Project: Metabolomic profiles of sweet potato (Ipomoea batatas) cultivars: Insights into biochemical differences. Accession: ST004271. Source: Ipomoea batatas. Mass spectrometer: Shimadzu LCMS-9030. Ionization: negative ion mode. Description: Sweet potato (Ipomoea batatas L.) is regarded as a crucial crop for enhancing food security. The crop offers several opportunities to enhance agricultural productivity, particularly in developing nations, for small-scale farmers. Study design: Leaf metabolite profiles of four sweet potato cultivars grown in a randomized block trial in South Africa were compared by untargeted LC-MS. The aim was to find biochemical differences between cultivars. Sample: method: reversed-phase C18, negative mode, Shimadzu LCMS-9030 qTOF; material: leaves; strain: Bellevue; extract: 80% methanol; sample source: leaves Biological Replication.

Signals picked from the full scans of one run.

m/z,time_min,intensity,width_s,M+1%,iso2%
498.9158,0.71,9.8e2,9,-,-
777.0223,0.71,9.4e2,6,-,-
862.8246,0.71,1.1e3,6,-,-
846.8392,0.71,1.1e3,5,-,-
191.1271,0.72,1.8e3,8,-,-
786.9130,0.72,1.5e3,6,-,-
452.9750,0.72,1.5e3,2,-,-
629.0060,0.72,1.1e3,10,-,-
652.9877,0.72,1.0e3,6,-,-
591.0472,0.72,9.7e2,9,-,-
674.9585,0.72,9.1e2,6,-,-
558.9275,0.72,1.3e3,7,-,-
454.9726,0.72,9.9e2,6,-,-
826.8666,0.72,9.3e2,5,-,-
918.9256,0.72,1.3e3,6,-,-
672.9588,0.73,2.1e3,7,39,-
808.8852,0.73,1.1e3,6,-,-
651.9900,0.73,1.1e3,6,-,-
688.9431,0.73,3.9e3,7,22,32
326.9436,0.73,3.6e3,10,-,-
191.1094,0.73,1.3e3,4,-,-
459.9628,0.73,1.9e3,8,-,-
502.9871,0.74,1.9e3,7,-,-
417.0171,0.74,1.2e3,7,-,-
540.9450,0.74,2.7e3,8,-,-
288.9875,0.74,1.4e3,10,-,-
436.9647,0.74,1.2e3,8,-,-
635.0023,0.74,1.7e3,6,-,-
578.9010,0.74,1.5e3,9,-,-
597.0446,0.74,1.1e3,5,-,-
435.9590,0.75,3.7e3,9,-,-
407.0164,0.75,1.2e3,7,-,-
391.0695,0.75,1.2e3,8,-,-
557.9302,0.75,1.0e3,5,-,-
473.9151,0.75,2.3e3,9,27,-
310.9646,0.75,1.0e3,4,-,-
221.0304,0.77,9.4e2,7,-,-
191.1171,0.77,1.8e3,12,-,-
440.0813,0.78,1.7e3,15,-,-
452.9769,0.78,1.3e3,7,-,-
